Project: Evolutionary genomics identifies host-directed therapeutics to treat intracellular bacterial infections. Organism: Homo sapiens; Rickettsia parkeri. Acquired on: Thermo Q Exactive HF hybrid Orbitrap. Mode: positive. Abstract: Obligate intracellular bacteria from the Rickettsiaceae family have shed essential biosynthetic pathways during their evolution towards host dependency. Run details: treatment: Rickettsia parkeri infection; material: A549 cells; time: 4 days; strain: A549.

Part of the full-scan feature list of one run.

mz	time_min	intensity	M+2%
1534.0965	5.84	2.2e6	-
1500.1356	5.84	2.1e6	-
1418.0578	5.84	1.7e6	-
1493.1469	5.85	4.9e6	-
843.5937	5.85	1.9e6	-
579.5261	5.85	1.7e6	-
745.6235	5.85	1.5e6	-
1462.0827	5.86	8.7e6	46
301.7939	5.86	6.8e6	-
582.5095	5.86	5.8e6	-
1558.1018	5.86	2.7e6	-
733.5583	5.86	2.0e6	-
731.5774	5.86	1.4e6	-
722.5513	5.86	1.4e6	-
354.2851	5.86	1.3e6	-
825.6193	5.86	4.5e6	-
1495.0905	5.86	4.3e6	-
1529.1349	5.87	3.2e6	-
740.5539	5.87	2.9e6	-
1526.1520	5.87	1.8e6	-
819.6553	5.87	1.5e6	-
1580.1645	5.88	6.1e6	-
1566.1762	5.88	2.0e6	-
719.6553	5.88	1.3e6	-
1543.1471	5.88	4.5e6	-
1436.1405	5.88	3.9e6	-
767.3310	5.88	1.8e6	-
1466.9094	5.88	1.7e6	-
1560.1012	5.88	1.6e6	-
765.5639	5.88	1.6e6	-
1517.1462	5.88	1.3e6	-
1528.1306	5.89	3.3e6	-
657.5819	5.89	2.9e6	-
769.4753	5.89	2.4e6	-
846.6376	5.89	2.4e6	-
769.7612	5.89	2.0e6	-
768.1602	5.89	2.0e6	-
1520.1010	5.89	1.9e6	-
1507.0846	5.89	1.4e6	-
1564.1711	5.90	5.3e6	-
869.6750	5.90	3.1e6	-
769.6402	5.90	2.9e6	-
1556.1929	5.90	9.2e6	-
1462.1498	5.90	6.0e6	-
750.5921	5.90	4.1e6	-
1562.1210	5.90	2.6e6	-
855.6586	5.90	2.4e6	-
768.9309	5.90	1.8e6	-
917.6112	5.91	3.1e6	-
764.5590	5.91	2.4e6	-
603.5348	5.92	7.3e6	-
1566.2135	5.92	4.3e6	-
1438.1484	5.92	3.7e6	-
1519.1952	5.93	5.0e6	-
743.4237	5.93	1.9e6	-
864.6391	5.93	1.8e6	-
1566.2012	5.93	2.9e6	-
744.2162	5.93	2.4e6	-
745.5309	5.93	1.9e6	-
799.6329	5.94	5.1e6	-
1507.1871	5.94	4.7e6	-
1480.1649	5.94	2.1e6	-
658.5852	5.94	1.5e6	-
1263.8291	5.95	3.9e6	-
720.2320	5.95	3.0e6	-
720.9302	5.95	2.5e6	-
638.6560	5.95	2.0e6	-
1438.1218	5.95	5.2e6	-
1538.1772	5.95	5.1e6	-
721.6890	5.95	3.6e6	-
1496.1880	5.95	3.0e6	-
804.5750	5.96	3.8e6	-
719.4819	5.96	3.1e6	-
824.6468	5.96	2.7e6	-
1481.1680	5.96	2.4e6	-
1568.2198	5.96	2.2e6	-
742.5725	5.97	2.9e6	-
1535.2123	5.97	2.1e6	-
715.5471	5.97	1.6e6	-
1264.8314	5.98	2.5e6	-
1237.8157	5.98	1.5e6	-
301.7870	5.99	8.6e6	-
764.6136	5.99	1.8e6	-
1565.1953	5.99	1.7e6	-
1446.1275	6.00	9.4e6	46
842.5898	6.00	9.0e6	-
301.7956	6.00	8.0e6	-
1534.2058	6.00	6.3e6	-
1496.1235	6.00	4.7e6	-
540.5354	6.00	4.4e6	-
1383.0367	6.00	3.8e6	-
1538.1535	6.00	3.6e6	-
714.5435	6.00	3.1e6	-
486.2985	6.00	2.1e6	-
1502.0900	6.00	3.4e6	-
1495.1001	6.00	1.9e6	-
740.5575	6.00	1.8e6	-
1560.2209	6.01	6.6e6	-
1470.0926	6.01	5.9e6	-
585.5249	6.01	3.6e6	-
